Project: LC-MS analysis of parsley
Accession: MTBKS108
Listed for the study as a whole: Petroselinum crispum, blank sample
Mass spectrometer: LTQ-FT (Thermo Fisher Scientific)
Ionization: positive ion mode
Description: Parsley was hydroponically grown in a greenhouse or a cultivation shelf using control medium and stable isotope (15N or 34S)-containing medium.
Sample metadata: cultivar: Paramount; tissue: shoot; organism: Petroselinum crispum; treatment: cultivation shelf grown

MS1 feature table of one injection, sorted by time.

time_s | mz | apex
1574 | 267.1439 | 3.5e4
1574 | 280.1388 | 3.5e4
1574 | 319.0998 | 3.0e4
1578 | 382.2064 | 1.3e5
1578 | 738.6145 | 9.1e4
1578 | 403.1368 | 4.8e4
1581 | 582.7388 | 1.4e5
1581 | 339.0918 | 1.4e5
1581 | 568.2626 | 1.0e5
1581 | 621.2580 | 8.6e4
1581 | 437.1051 | 8.3e4
1581 | 471.6842 | 6.4e4
1581 | 339.1549 | 6.1e4
1581 | 399.1488 | 5.0e4
1581 | 325.1130 | 4.7e4
1581 | 414.1964 | 3.8e4
1581 | 674.1711 | 3.8e4
1581 | 576.2267 | 3.1e4
1581 | 677.0169 | 2.4e4
1585 | 378.1324 | 3.2e4
1585 | 386.1447 | 3.1e4
1585 | 434.1574 | 2.7e4
1585 | 425.2029 | 2.5e4
1597 | 328.1961 | 1.7e5
1597 | 603.2259 | 7.1e4
1597 | 310.1847 | 3.4e4
1597 | 283.1388 | 3.1e4
1600 | 282.1544 | 9.6e4
1600 | 303.0835 | 5.8e4
1600 | 287.1104 | 2.5e4
1604 | 239.0581 | 1.7e5
1604 | 564.1326 | 7.4e4
1604 | 561.1970 | 5.8e4
1604 | 489.1926 | 3.8e4
1604 | 1124.1077 | 3.2e4
1604 | 748.6446 | 3.2e4
1607 | 350.0900 | 2.2e5
1607 | 469.1859 | 2.2e5
1607 | 679.3169 | 2.1e5
1607 | 464.2011 | 1.7e5
1607 | 361.1324 | 1.5e5
1607 | 691.2964 | 9.7e4
1607 | 462.2552 | 5.3e4
1607 | 667.3380 | 4.9e4
1607 | 576.2718 | 4.5e4
1607 | 673.2199 | 3.6e4
1607 | 747.0920 | 2.7e4
1607 | 489.2533 | 2.6e4
1607 | 514.2455 | 2.4e4
1607 | 439.2174 | 2.4e4
1607 | 711.3044 | 2.3e4
1610 | 686.3103 | 1.6e5
1610 | 471.6837 | 1.6e5
1610 | 693.7932 | 1.5e5
1610 | 720.2489 | 1.3e5
1610 | 240.1439 | 1.3e5
1610 | 325.1124 | 1.2e5
1610 | 805.3533 | 1.0e5
1610 | 280.1390 | 1.0e5
1610 | 859.4180 | 9.6e4
1610 | 261.0733 | 9.0e4
1610 | 614.3113 | 8.2e4
1610 | 785.3815 | 7.8e4
1610 | 353.1458 | 7.7e4
1610 | 204.0864 | 7.4e4
1610 | 582.2442 | 5.9e4
1610 | 889.4478 | 5.6e4
1610 | 933.7874 | 5.6e4
1610 | 517.7188 | 5.6e4
1610 | 567.2667 | 5.1e4
1610 | 483.1807 | 4.9e4
1610 | 467.2103 | 4.7e4
1610 | 388.1965 | 4.0e4
1610 | 286.1257 | 3.8e4
1610 | 245.0991 | 3.6e4
1610 | 1120.6294 | 3.5e4
1610 | 562.0754 | 2.5e4
1610 | 268.1747 | 2.2e4
1612 | 382.2065 | 1.2e5
1612 | 267.1434 | 9.4e4
1612 | 284.1703 | 5.8e4
1612 | 964.8241 | 5.3e4
1612 | 562.9520 | 5.2e4
1612 | 305.0991 | 4.5e4
1612 | 967.4200 | 4.2e4
1612 | 394.1697 | 3.4e4
1612 | 386.1117 | 3.2e4
1612 | 163.0600 | 2.7e4
1612 | 438.0821 | 2.2e4
1614 | 321.1662 | 9.8e4
1614 | 414.1966 | 7.7e4
1614 | 291.0837 | 5.5e4
1614 | 298.1492 | 3.8e4
1614 | 368.5862 | 3.1e4
1614 | 483.0713 | 2.6e4
1614 | 270.5900 | 2.4e4
1618 | 607.2811 | 8.9e4
1618 | 537.1803 | 3.0e4
1622 | 402.1962 | 6.6e4
1622 | 604.1394 | 4.1e4
